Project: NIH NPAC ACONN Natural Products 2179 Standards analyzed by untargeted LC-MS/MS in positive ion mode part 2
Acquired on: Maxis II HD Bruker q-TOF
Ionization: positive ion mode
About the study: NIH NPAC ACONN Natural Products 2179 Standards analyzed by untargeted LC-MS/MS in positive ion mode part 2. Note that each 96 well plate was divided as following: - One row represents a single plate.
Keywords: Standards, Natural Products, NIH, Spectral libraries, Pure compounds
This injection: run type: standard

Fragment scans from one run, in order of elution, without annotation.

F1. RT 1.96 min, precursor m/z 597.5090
(95.0109 10)
(121.0345 4)
(136.9778 12)
(154.9854 4)
(160.9498 3)
(170.9582 7)
(172.9876 4)
(205.0242 4)
(247.9331 4)
(282.9853 3)
(386.4744 4)
(424.4760 4)
(442.4944 10)
(451.4981 9)
(462.0021 4)
(507.5119 7)
(519.4900 14)
(520.1809 3)
(528.4999 100)
(528.9990 12)
(529.5023 7)
(537.5009 10)
(540.0144 5)
(543.9548 5)
(545.9613 5)
(565.9584 12)

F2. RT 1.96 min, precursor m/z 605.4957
(95.0065 4)
(130.9403 5)
(135.9268 6)
(137.9256 5)
(148.9652 4)
(152.9492 53)
(155.9348 31)
(157.9692 4)
(168.9617 8)
(170.9576 100)
(173.9457 16)
(188.9687 29)
(203.9679 5)
(245.9366 7)
(247.9364 13)
(249.1848 4)
(250.9117 4)
(264.0854 4)
(269.9396 4)
(319.9376 5)
(321.9308 9)
(453.9485 9)
(457.0705 4)
(489.4820 6)
(527.4820 8)
(528.4999 5)
(536.4803 11)
(544.9865 8)
(545.4925 92)
(545.9889 18)
(546.4893 8)
(565.9613 6)
(566.4860 21)
(575.4922 36)
(575.9767 8)
(576.4978 4)

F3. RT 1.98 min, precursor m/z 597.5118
(136.9758 5)
(137.0601 5)
(154.9818 6)
(157.9737 5)
(170.9600 21)
(172.9960 14)
(173.0503 5)
(175.9939 5)
(181.0154 5)
(197.1649 5)
(235.9410 5)
(284.2026 5)
(317.9490 4)
(374.9803 5)
(390.1190 5)
(400.9930 5)
(404.4862 10)
(442.4936 6)
(451.4862 8)
(472.9922 5)
(480.9587 7)
(481.4918 5)
(498.5025 10)
(502.2358 6)
(507.5039 4)
(508.0059 7)
(519.4968 30)
(519.9966 6)
(528.4967 100)
(528.9982 34)
(529.5143 10)
(537.5031 18)
(538.5068 5)
(545.9788 13)
(563.9759 6)
(565.9606 8)

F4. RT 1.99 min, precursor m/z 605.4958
(95.0119 4)
(137.9296 7)
(150.9527 4)
(152.9462 50)
(155.9351 20)
(168.9634 6)
(170.9576 90)
(171.9612 8)
(173.9445 7)
(174.9603 3)
(188.9673 16)
(247.9307 13)
(250.9071 5)
(271.9384 4)
(321.9306 6)
(351.3238 3)
(361.9462 4)
(431.9516 5)
(453.9549 11)
(454.9330 4)
(489.5011 4)
(508.4346 6)
(527.4691 7)
(527.9885 5)
(536.4868 9)
(536.7267 5)
(543.9329 4)
(544.9933 8)
(545.4874 100)
(545.9707 8)
(546.4783 5)
(555.5060 3)
(565.9777 11)
(566.4901 10)
(574.4830 5)
(575.4935 12)

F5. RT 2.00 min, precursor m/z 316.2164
(81.0689 57)
(84.0813 28)
(95.0847 10)
(102.0918 100)
(102.9744 6)
(103.0925 11)
(115.0390 10)
(116.0401 6)
(119.0870 8)
(120.9676 4)
(121.1070 6)
(123.1164 28)
(128.1082 10)
(129.1070 5)
(150.0692 6)
(152.9518 5)
(154.9691 7)
(159.0105 5)
(160.0089 4)
(177.9752 4)
(178.9738 6)
(180.8999 3)
(182.0225 4)
(184.1510 4)
(196.9180 5)
(210.9881 5)
(228.0411 7)
(238.9346 5)
(238.9713 5)
(241.0594 6)
(245.1078 4)
(256.1570 8)
(257.0219 6)
(268.0908 8)
(274.1259 5)
(275.9981 5)

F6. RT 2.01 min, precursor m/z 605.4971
(79.0187 6)
(123.9940 4)
(137.9230 6)
(150.9506 4)
(152.9470 44)
(153.9495 6)
(155.9346 12)
(164.9365 3)
(167.9535 4)
(168.9625 16)
(170.9278 3)
(170.9580 92)
(171.9613 9)
(172.9537 4)
(188.9680 17)
(247.0113 4)
(247.9363 6)
(248.9159 3)
(250.9139 5)
(321.9336 6)
(433.9636 4)
(454.9565 3)
(468.9889 3)
(489.4847 7)
(528.5015 4)
(536.4271 3)
(536.4897 6)
(536.9529 4)
(545.4066 5)
(545.4871 100)
(545.9775 13)
(546.4917 16)
(565.9780 6)
(566.4871 4)
(575.4907 16)
(575.9815 4)

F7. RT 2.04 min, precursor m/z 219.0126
(80.9328 5)
(97.0077 5)
(99.0031 11)
(122.9816 4)
(140.9961 17)
(143.9292 4)
(143.9835 19)
(153.9239 4)
(157.0132 6)
(158.9504 4)
(159.0077 100)
(170.9890 5)
(219.0101 12)

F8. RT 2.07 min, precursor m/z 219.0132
(77.0429 4)
(95.9732 5)
(97.0062 11)
(99.0026 16)
(122.0177 3)
(122.9786 3)
(125.9719 9)
(126.9965 5)
(140.9966 29)
(141.9812 5)
(143.9295 3)
(143.9840 52)
(145.9807 4)
(152.0013 3)
(152.9693 8)
(157.0090 5)
(158.9575 28)
(159.0089 100)
(161.0049 4)
(168.9456 4)
(176.0063 4)
(177.0164 6)
(179.0168 4)
(193.8989 5)
(200.9992 7)
(219.0117 15)

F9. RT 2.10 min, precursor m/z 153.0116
(70.9429 3)
(76.9584 4)
(78.9970 34)
(79.0166 15)
(90.9046 4)
(90.9803 18)
(91.0560 3)
(92.0070 4)
(92.9472 3)
(97.0075 100)
(102.0135 4)
(104.9957 10)
(106.9714 3)
(109.0143 7)
(109.9644 4)
(110.0194 17)
(115.0236 4)
(118.0174 31)
(118.9870 3)
(122.9695 16)
(123.0107 18)
(123.9761 3)
(124.9803 4)
(127.0015 3)
(132.0194 4)
(138.9956 7)
(140.9801 26)
(141.0178 27)
(141.9871 19)

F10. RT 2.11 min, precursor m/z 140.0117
(76.9649 5)
(78.9927 14)
(79.0213 5)
(80.9909 8)
(90.9861 25)
(93.9827 19)
(97.0091 100)
(97.9959 28)
(99.0038 98)
(101.9954 27)
(106.9530 8)
(108.9705 8)
(109.0005 6)
(109.9812 10)
(110.0116 25)
(110.9937 7)
(115.0185 30)
(116.8682 7)
(117.0171 6)
(119.0159 11)
(122.9675 6)
(122.9854 21)
(123.9802 11)
(124.9620 15)
(125.0049 6)
(125.9691 12)
(127.0017 6)
(127.9525 7)
(131.9505 5)
(134.9574 12)
(135.0255 7)

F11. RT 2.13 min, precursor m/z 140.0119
(78.9965 23)
(79.9073 3)
(80.9915 17)
(87.9785 7)
(88.9900 13)
(97.0075 100)
(99.0035 64)
(104.9568 10)
(107.0766 8)
(108.9842 10)
(109.9444 8)
(110.0087 10)
(110.9815 13)
(118.9903 6)
(120.9886 6)
(122.9809 8)
(124.9627 25)
(125.9713 21)
(129.9695 5)
(133.0069 11)

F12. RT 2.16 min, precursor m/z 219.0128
(78.9960 4)
(80.9913 4)
(91.0515 5)
(92.9777 3)
(99.0053 9)
(122.9878 5)
(125.9752 7)
(134.9551 4)
(134.9764 3)
(140.9950 8)
(143.9275 10)
(143.9837 48)
(144.9672 4)
(147.0518 3)
(149.0997 3)
(152.9677 6)
(158.9550 14)
(159.0078 100)
(168.9648 4)
(201.0001 4)
(203.9900 5)
(219.0119 14)

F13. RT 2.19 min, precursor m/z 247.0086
(90.9027 17)
(99.0003 3)
(108.9137 9)
(109.9785 4)
(125.0014 18)
(125.9729 5)
(126.9263 5)
(127.9912 5)
(140.9964 15)
(143.0126 25)
(143.9839 41)
(145.0809 3)
(153.8951 28)
(159.0074 100)
(166.9960 3)
(168.9155 21)
(168.9918 36)
(171.9044 39)
(171.9815 3)
(173.9006 6)
(186.9278 66)
(187.0029 52)
(188.9246 4)
(189.9155 11)
(204.9406 11)
(232.0871 3)

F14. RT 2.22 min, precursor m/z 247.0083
(90.9019 14)
(97.0082 4)
(99.0030 6)
(108.9152 11)
(109.9788 3)
(110.9109 6)
(123.9306 5)
(125.0007 17)
(125.9729 8)
(126.9225 9)
(127.9920 5)
(137.9763 3)
(140.9965 8)
(143.0127 61)
(143.9825 44)
(153.8941 33)
(156.9990 4)
(159.0070 100)
(168.9180 41)
(168.9907 28)
(169.9194 3)
(171.1126 3)
(171.9053 53)
(173.9057 6)
(186.9296 58)
(187.0024 69)
(188.9297 4)
(189.9151 11)
(204.9398 7)

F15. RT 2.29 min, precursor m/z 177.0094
(86.0037 25)
(86.9933 10)
(87.9988 6)
(91.0563 4)
(95.0093 100)
(96.0061 36)
(97.0051 8)
(104.0148 50)
(105.0133 17)
(108.9968 6)
(116.0067 19)
(117.0045 13)
(117.9993 12)
(125.0113 8)
(126.0093 11)
(146.0092 4)
(147.0054 11)

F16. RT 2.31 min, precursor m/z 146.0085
(70.9555 19)
(72.9356 73)
(77.9905 21)
(85.8845 17)
(86.0015 34)
(86.9895 11)
(88.9683 42)
(90.9461 30)
(91.0549 10)
(95.0103 36)
(96.0013 30)
(96.9984 16)
(101.9450 11)
(104.0144 35)
(104.0625 19)
(104.9273 9)
(105.9175 14)
(108.9597 44)
(113.9666 8)
(115.0484 10)
(116.0038 15)
(116.9094 9)
(118.9268 11)
(118.9522 10)
(119.0833 18)
(121.0823 14)
(123.9907 14)
(124.9914 29)
(125.9708 13)
(126.9637 18)
(128.9486 9)
(134.9220 100)
(135.9191 10)
(136.9148 16)
(137.9402 24)
(138.9319 12)

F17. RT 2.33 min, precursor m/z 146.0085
(72.9359 63)
(74.9760 13)
(75.9434 17)
(77.9898 59)
(82.0498 14)
(86.0023 18)
(86.9921 42)
(88.9666 16)
(89.9699 15)
(90.9490 85)
(91.0494 14)
(95.0110 96)
(95.9988 55)
(100.9440 14)
(102.9511 17)
(103.9031 11)
(104.0126 39)
(105.0175 23)
(106.9302 19)
(106.9775 27)
(107.9125 14)
(108.9118 18)
(110.9570 14)
(114.9827 35)
(115.0549 23)
(116.9094 8)
(116.9795 32)
(120.9608 13)
(124.9322 14)
(125.0100 16)
(125.9367 11)
(125.9598 34)
(126.9696 15)
(129.9972 15)
(134.9215 47)
(136.9146 100)

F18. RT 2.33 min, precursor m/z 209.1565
(79.0535 14)
(81.0691 14)
(86.1036 7)
(91.0543 67)
(91.0805 5)
(92.0625 8)
(93.0624 11)
(94.0769 11)
(95.0493 12)
(103.0513 5)
(105.0462 22)
(105.0702 36)
(106.0791 6)
(107.0532 25)
(107.0875 43)
(109.0640 12)
(115.0573 20)
(116.0665 5)
(117.0693 21)
(119.0619 10)
(119.0903 6)
(121.0643 29)
(121.1026 7)
(122.0736 31)
(123.0443 5)
(133.1018 65)
(134.1063 6)
(135.0357 6)
(135.0807 67)
(136.1295 5)
(137.0975 100)
(149.1332 11)
(151.0870 5)
(151.1126 16)
(161.0925 6)
(167.0690 5)

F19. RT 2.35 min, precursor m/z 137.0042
(76.9982 5)
(77.9874 25)
(80.0130 3)
(85.9751 4)
(86.0024 33)
(86.9923 69)
(87.9815 4)
(87.9977 8)
(88.9934 3)
(91.9584 3)
(94.0979 3)
(95.0090 100)
(95.9988 84)
(97.0054 9)
(99.0062 7)
(104.0155 63)
(107.0483 12)
(113.0200 4)
(115.0211 5)
(116.0057 13)
(118.9532 4)
(122.0775 4)
(125.0083 7)

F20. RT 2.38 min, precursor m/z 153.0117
(72.9369 8)
(77.0153 5)
(78.9953 31)
(79.0221 19)
(87.9047 9)
(88.9941 5)
(90.9465 4)
(97.0086 100)
(101.0146 30)
(102.0015 4)
(104.9941 9)
(108.9899 21)
(109.0119 11)
(110.0185 3)
(112.0509 4)
(114.0043 6)
(118.0184 10)
(120.0215 10)
(122.9666 4)
(123.0100 30)
(124.9871 5)
(132.0139 15)
(132.9425 4)
(139.0017 8)
(140.9825 21)
(141.0161 33)
(141.9885 5)
(142.9985 14)
(148.9832 4)
(150.9601 9)

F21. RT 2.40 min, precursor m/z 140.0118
(78.9804 8)
(78.9951 21)
(80.0000 6)
(80.9885 42)
(81.0160 5)
(87.9980 7)
(88.9925 10)
(96.8950 4)
(97.0088 100)
(97.0294 9)
(99.0030 83)
(99.9940 12)
(106.9411 5)
(108.9648 3)
(110.0100 14)
(115.0152 7)
(117.0123 12)
(118.9949 7)
(119.0648 3)
(122.0544 8)
(124.0146 4)
(124.9645 34)
(124.9857 14)
(127.9327 7)
(129.9695 8)

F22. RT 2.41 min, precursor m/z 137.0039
(76.9971 5)
(77.9873 35)
(78.9779 3)
(86.0030 41)
(86.9551 4)
(86.9933 77)
(87.9299 5)
(87.9917 9)
(95.0094 89)
(95.9987 100)
(97.0071 5)
(104.0134 48)
(105.0067 3)
(108.0129 11)
(116.0077 19)
(118.9448 4)
(118.9932 5)
(125.0145 6)

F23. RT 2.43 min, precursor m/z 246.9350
(90.9036 19)
(99.0017 5)
(108.9114 5)
(108.9595 3)
(125.0017 18)
(125.9736 6)
(126.9226 6)
(140.9914 7)
(143.0125 37)
(143.9816 33)
(144.0152 3)
(153.8944 34)
(159.0083 100)
(168.9180 23)
(168.9913 32)
(171.9039 54)
(171.9808 5)
(173.9042 4)
(186.8659 3)
(186.9293 60)
(187.0017 67)
(189.9183 15)
(203.1414 3)

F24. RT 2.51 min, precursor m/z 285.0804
(123.0424 3)
(147.0443 17)
(185.0566 4)
(213.0578 9)
(214.0608 4)
(241.0480 4)
(242.0614 4)
(253.0454 3)
(269.0450 100)
(270.0507 34)
(285.0766 93)

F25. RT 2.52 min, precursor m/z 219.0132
(77.0379 4)
(80.9919 5)
(88.9701 5)
(97.0092 15)
(99.0025 13)
(103.0038 4)
(118.9936 4)
(120.9845 3)
(122.9861 13)
(125.9513 3)
(125.9787 4)
(127.9767 3)
(134.9564 11)
(137.0099 3)
(140.0114 3)
(140.9961 16)
(142.9788 3)
(143.9293 8)
(143.9833 46)
(144.9717 8)
(145.9766 8)
(147.0033 5)
(149.9988 9)
(157.0125 3)
(158.9563 33)
(158.9835 7)
(159.0081 100)
(166.9676 4)
(178.0104 4)
(179.0869 6)
(197.0488 4)
(201.0021 9)
(204.0568 3)
(205.9746 3)

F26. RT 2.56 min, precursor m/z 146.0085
(70.9571 43)
(71.9572 9)
(72.9139 10)
(72.9364 49)
(77.9512 19)
(77.9883 16)
(86.0031 45)
(86.9554 17)
(86.9922 28)
(87.9277 8)
(88.9138 22)
(88.9736 11)
(90.9096 11)
(90.9467 56)
(95.0080 100)
(95.9974 75)
(97.0071 11)
(99.9563 9)
(100.9342 12)
(101.9723 16)
(104.0161 75)
(105.0132 13)
(106.9252 16)
(108.9582 9)
(110.9585 9)
(115.9976 13)
(116.9109 26)
(117.9147 9)
(118.9043 9)
(120.9389 10)
(121.9364 8)
(132.9408 11)
(134.9220 80)
(135.9214 25)
(136.9149 9)
(142.9433 11)

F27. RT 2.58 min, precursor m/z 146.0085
(71.9296 9)
(71.9565 11)
(72.9202 8)
(72.9363 12)
(77.9854 22)
(85.9656 7)
(86.0027 40)
(86.0898 12)
(86.9923 55)
(87.0599 17)
(87.9054 8)
(88.9578 15)
(89.9417 8)
(90.9477 9)
(91.9478 7)
(94.9219 12)
(95.0103 100)
(95.9978 58)
(97.0072 10)
(101.1367 11)
(104.0129 38)
(107.9535 14)
(108.9620 17)
(109.9548 8)
(116.0068 11)
(116.9057 8)
(117.9189 7)
(122.9660 8)
(124.9910 14)
(125.0102 20)
(126.9694 12)
(133.9973 10)
(134.9198 44)
(135.9192 12)
(136.9177 28)
(138.9284 8)

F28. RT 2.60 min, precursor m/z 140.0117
(78.9964 40)
(80.9932 10)
(96.9848 4)
(97.0084 100)
(99.0035 47)
(101.9960 25)
(106.8939 13)
(108.9644 5)
(109.0098 7)
(109.9799 5)
(115.0217 8)
(116.9980 9)
(119.0165 8)
(119.9378 7)
(124.9678 25)
(125.0023 23)
(125.9701 8)
(126.9628 6)
(129.9495 5)
(130.9753 5)
(132.9997 8)

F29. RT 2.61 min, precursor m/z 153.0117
(74.9317 6)
(78.9973 37)
(79.0152 10)
(90.9004 4)
(90.9389 6)
(90.9790 14)
(92.9951 4)
(97.0081 100)
(101.0144 13)
(104.9967 16)
(105.9181 5)
(108.9896 14)
(110.0201 13)
(118.0162 13)
(123.0077 20)
(127.0020 5)
(132.0159 11)
(135.9053 4)
(140.9793 20)
(141.0161 37)
(141.9898 11)
(143.9652 4)

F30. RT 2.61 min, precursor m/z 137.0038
(69.9796 3)
(71.0088 4)
(77.9870 22)
(78.0142 4)
(78.9872 4)
(86.0032 42)
(86.9929 79)
(87.9920 7)
(90.0189 4)
(95.0100 100)
(95.9989 85)
(97.0019 9)
(99.0078 5)
(102.0002 5)
(102.8561 3)
(102.9523 8)
(104.0147 56)
(107.0011 4)
(108.0127 6)
(116.0063 15)
(125.0109 4)

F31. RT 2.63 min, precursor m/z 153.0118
(72.9388 4)
(74.9279 8)
(78.9956 15)
(79.0191 8)
(87.9075 3)
(88.9917 4)
(89.9040 6)
(90.9507 14)
(92.0091 4)
(92.9421 6)
(97.0082 100)
(101.0146 9)
(102.9424 9)
(108.0028 4)
(108.9256 5)
(108.9959 9)
(109.9986 6)
(110.0210 4)
(111.0187 4)
(118.0151 9)
(118.9811 6)
(123.0098 6)
(132.0192 10)
(139.0016 23)
(140.9795 21)
(141.0199 31)
(142.9998 5)
(143.9649 8)
(150.9601 6)

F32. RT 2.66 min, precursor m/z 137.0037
(76.9950 3)
(77.9864 17)
(85.9877 4)
(86.0034 25)
(86.9930 72)
(87.9939 7)
(88.9480 3)
(95.0096 100)
(95.9991 62)
(97.0037 16)
(102.9517 3)
(104.0144 35)
(107.0075 3)
(116.0062 12)
(116.9949 4)
(125.0112 6)

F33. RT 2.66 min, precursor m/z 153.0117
(74.9298 7)
(78.9979 27)
(79.0195 8)
(88.9909 16)
(90.9416 3)
(92.0093 5)
(94.9730 6)
(97.0078 100)
(101.0127 26)
(104.9578 8)
(104.9811 8)
(104.9944 7)
(105.0679 5)
(107.9808 4)
(109.0063 4)
(110.0209 5)
(111.0225 8)
(115.0165 13)
(120.0261 6)
(122.9718 8)
(123.0089 31)
(123.9304 4)
(131.0157 4)
(132.0083 4)
(140.9819 24)
(141.0163 16)
(141.9874 17)
(142.9618 5)
(142.9966 3)
(150.9647 4)

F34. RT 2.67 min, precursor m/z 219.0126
(95.0085 4)
(97.0085 7)
(97.9932 4)
(104.0016 3)
(111.0062 6)
(117.0255 4)
(118.0857 3)
(125.9725 5)
(134.9573 5)
(140.9958 8)
(143.9325 5)
(143.9836 29)
(145.9776 7)
(153.9292 3)
(158.9581 5)
(159.0082 100)
(176.9766 4)
(201.0012 7)
(219.0105 10)

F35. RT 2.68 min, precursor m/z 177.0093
(76.9978 3)
(77.9881 4)
(86.0023 19)
(86.9948 13)
(87.9969 8)
(95.0095 100)
(96.0068 23)
(97.0044 7)
(104.0143 40)
(105.0120 14)
(108.9947 6)
(116.0068 16)
(117.0043 12)
(118.0001 6)
(125.0113 8)
(146.0079 6)
(147.0081 3)

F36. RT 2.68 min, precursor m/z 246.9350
(90.9035 31)
(107.9821 3)
(108.9140 7)
(109.9768 3)
(125.0028 19)
(126.9242 7)
(140.9955 24)
(143.0132 48)
(143.9827 54)
(153.8945 32)
(159.0083 100)
(166.9977 6)
(168.9161 20)
(168.9962 25)
(170.9663 4)
(171.9066 52)
(171.9825 7)
(186.9292 77)
(187.0016 48)
(189.9125 14)
(204.9393 8)

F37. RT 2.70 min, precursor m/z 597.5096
(107.0547 5)
(119.0869 6)
(136.9743 10)
(153.9535 4)
(154.9845 16)
(170.9588 13)
(172.9943 8)
(179.0812 4)
(188.9640 4)
(214.9903 5)
(221.0061 4)
(305.0632 4)
(331.8872 4)
(340.9190 5)
(341.9401 5)
(352.9877 4)
(377.0094 4)
(395.4865 8)
(413.9259 6)
(433.7615 5)
(442.5030 5)
(442.9630 5)
(473.1857 4)
(476.1540 5)
(480.4869 4)
(495.1336 6)
(507.5063 10)
(519.4884 34)
(519.9898 10)
(528.4971 100)
(528.9993 13)
(537.5047 13)
(545.4967 10)
(545.8998 4)
(545.9626 8)
(566.9623 5)

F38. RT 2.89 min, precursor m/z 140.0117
(77.9692 12)
(77.9943 12)
(78.9935 26)
(79.0228 11)
(80.9933 10)
(81.9909 8)
(95.9967 15)
(97.0073 86)
(99.0039 100)
(99.9956 14)
(100.9920 14)
(106.9928 8)
(108.9925 19)
(110.0111 11)
(115.0100 8)
(117.0052 17)
(122.9448 4)
(123.0130 6)
(124.9659 20)
(125.9749 4)
(126.9833 8)

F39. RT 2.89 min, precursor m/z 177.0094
(76.9968 4)
(77.9899 5)
(86.0036 24)
(86.9946 15)
(87.9921 5)
(91.0543 3)
(95.0093 100)
(96.0068 32)
(97.0043 11)
(104.0144 38)
(105.0096 7)
(107.0031 3)
(108.9940 7)
(116.0071 20)
(117.0048 15)
(118.0015 19)
(125.0103 6)
(126.0107 7)
(138.0001 5)
(146.0092 6)
(147.0060 10)

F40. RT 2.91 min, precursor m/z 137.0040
(74.0112 4)
(76.9992 6)
(77.9878 39)
(78.9810 6)
(85.9848 5)
(86.0024 34)
(86.9642 4)
(86.9928 79)
(87.9303 11)
(87.9994 6)
(93.9893 4)
(95.0091 100)
(95.9990 94)
(97.0010 12)
(102.9479 4)
(104.0146 46)
(108.0129 7)
(116.0067 10)
(120.9797 3)
(125.0108 7)
